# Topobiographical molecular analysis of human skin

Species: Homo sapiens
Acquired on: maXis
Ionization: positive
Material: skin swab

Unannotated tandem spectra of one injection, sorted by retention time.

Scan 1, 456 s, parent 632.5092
91.0568,689|107.0826,792|265.0994,758|286.2553,758|
293.1416,792|308.2129,758|319.2668,792|604.8711,999|
612.4936,723|630.5100,723

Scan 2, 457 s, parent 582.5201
133.0851,71|177.1105,54|221.1364,34|283.2624,999|
284.2657,205|365.1349,28|411.1919,31|565.4318,281|
566.4374,103|567.4340,28

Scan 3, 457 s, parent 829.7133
115.1119,438|173.1537,999|174.1574,218|231.1940,623|
289.2392,382|309.2802,555|310.2807,245|347.2808,194|
349.2597,179|811.5955,203

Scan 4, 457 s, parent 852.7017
173.1529,259|174.1580,251|309.2792,316|337.1078,352|
621.4126,266|622.8260,223|801.5201,251|848.6573,999|
849.6612,489|850.6445,338

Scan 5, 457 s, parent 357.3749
105.0328,430|143.1064,100|163.0753,999|164.0816,88|
209.1865,100|223.2025,140|237.2190,127|303.3050,206|
321.3152,292|355.2872,97

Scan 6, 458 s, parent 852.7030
231.1952,304|232.1942,279|563.3869,289|848.6576,999|
849.5316,248|849.6552,725|850.6656,274

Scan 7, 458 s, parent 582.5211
149.0607,91|155.0438,99|207.0986,99|221.1387,99|
255.2641,103|283.2627,999|284.2641,249|415.3374,138|
565.4342,344|566.4249,118

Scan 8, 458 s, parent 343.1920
91.0505,79|105.0327,516|106.0391,55|163.0744,999|
164.0800,206|165.0788,57|169.0775,62|170.8322,52|
301.1749,77|322.3185,55

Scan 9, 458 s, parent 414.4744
117.0897,204|173.1520,179|175.1307,195|176.1322,83|
233.1753,137|239.1242,115|378.4116,182|396.4194,999|
397.4200,539|399.3543,131

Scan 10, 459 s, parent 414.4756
115.1146,128|117.0910,295|173.1541,97|175.1326,161|
239.1210,101|367.2765,81|378.4128,114|396.4191,999|
397.4222,255|398.4301,80

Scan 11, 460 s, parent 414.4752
115.0777,69|115.1089,70|117.0904,366|173.1532,64|
175.1335,155|233.1736,97|291.2164,57|378.4083,57|
396.4198,999|397.4234,271

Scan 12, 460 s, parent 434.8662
117.0919,595|173.1519,924|214.1546,999|272.1987,521|
283.2600,829|423.8281,467|424.3315,531|424.8325,478|
426.3062,935|426.8103,957

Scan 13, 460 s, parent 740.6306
157.1204,105|173.1510,101|265.1707,105|272.1968,101|
283.1122,108|309.2782,999|310.2809,108|723.5266,225|
724.5270,201|725.5052,163

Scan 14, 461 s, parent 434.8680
115.1120,296|173.1539,860|185.1344,211|203.1155,224|
214.1522,229|301.2213,220|423.8295,278|426.3081,999|
426.8101,314|427.3080,282

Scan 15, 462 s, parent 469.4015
215.1786,486|239.2318,324|261.1070,311|343.2319,311|
425.3396,527|433.3241,337|446.2809,337|449.3894,904|
450.3900,999|453.3269,486

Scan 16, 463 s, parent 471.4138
179.1157,248|217.1926,307|277.1887,248|375.2507,316|
411.3019,256|425.3450,419|435.3276,256|453.3372,999|
454.3365,461|469.3566,342

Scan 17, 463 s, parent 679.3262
163.0745,23|167.0849,23|337.1051,395|338.1093,59|
339.1103,33|339.9027,23|365.1360,999|366.1379,225|
367.1404,70|606.4463,25

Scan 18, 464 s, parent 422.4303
133.0854,214|195.1208,296|196.1247,97|197.1259,90|
299.2968,80|300.2991,61|337.1010,93|377.3232,67|
405.3579,999|406.3615,307

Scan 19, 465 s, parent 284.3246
95.0825,356|125.0948,469|135.1172,686|149.1309,556|
163.1489,521|167.1426,399|181.1593,408|191.1788,547|
247.2415,999|265.2512,651

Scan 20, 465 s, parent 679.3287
91.0530,39|337.1037,531|338.1073,208|339.1141,38|
359.1515,35|365.1352,999|366.1390,174|367.1429,39|
368.1635,35|677.4247,44

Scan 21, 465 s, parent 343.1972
105.0333,750|106.0359,106|139.1142,58|162.9857,68|
163.0743,999|164.0791,300|253.1751,65|329.1937,63|
339.2217,55|340.2255,58

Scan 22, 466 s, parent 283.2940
111.1154,390|135.1171,325|153.1266,256|163.1462,325|
167.1429,268|177.1634,276|181.1587,299|247.2412,999|
248.2479,283|265.2504,555

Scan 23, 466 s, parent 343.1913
77.9742,75|105.0327,548|106.0346,134|107.0826,70|
163.0746,999|164.0771,114|179.8829,75|195.1171,64|
211.1293,61|340.2877,95

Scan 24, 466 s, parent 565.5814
107.0826,186|181.1570,126|227.2031,178|265.2510,999|
266.2540,186|283.2602,328|284.2680,205|309.2783,276|
529.4997,138|547.4063,134

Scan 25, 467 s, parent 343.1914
105.0333,478|106.0338,80|149.0571,47|163.0743,999|
164.0778,123|199.1646,70|231.2062,47|291.1567,51|
312.1939,51|323.1932,53

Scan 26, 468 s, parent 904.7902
173.1550,999|231.1951,339|347.2793,266|351.2228,229|
365.3039,202|447.2135,229|475.3198,238|644.4645,220|
811.2579,211|901.6742,275

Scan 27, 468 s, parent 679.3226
126.1357,30|277.2218,25|337.1043,600|338.1071,109|
343.1433,28|365.1360,999|366.1393,235|367.1407,39|
397.2946,30|677.5080,38

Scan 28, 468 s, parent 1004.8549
115.0774,736|178.1140,578|216.1712,999|273.2045,605|
277.2218,605|407.1753,657|597.8937,657|987.7208,841|
1001.5368,605|1001.7759,657

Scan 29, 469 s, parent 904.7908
115.1112,474|173.1538,999|231.1943,720|233.1721,270|
289.2372,341|290.2386,175|291.2162,147|465.3468,147|
887.6724,227|888.6661,208

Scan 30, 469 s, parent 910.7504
115.1073,325|177.0515,286|289.2482,311|291.2417,298|
368.2052,298|441.2923,286|448.2905,286|906.6967,999|
907.7096,545|908.7448,350
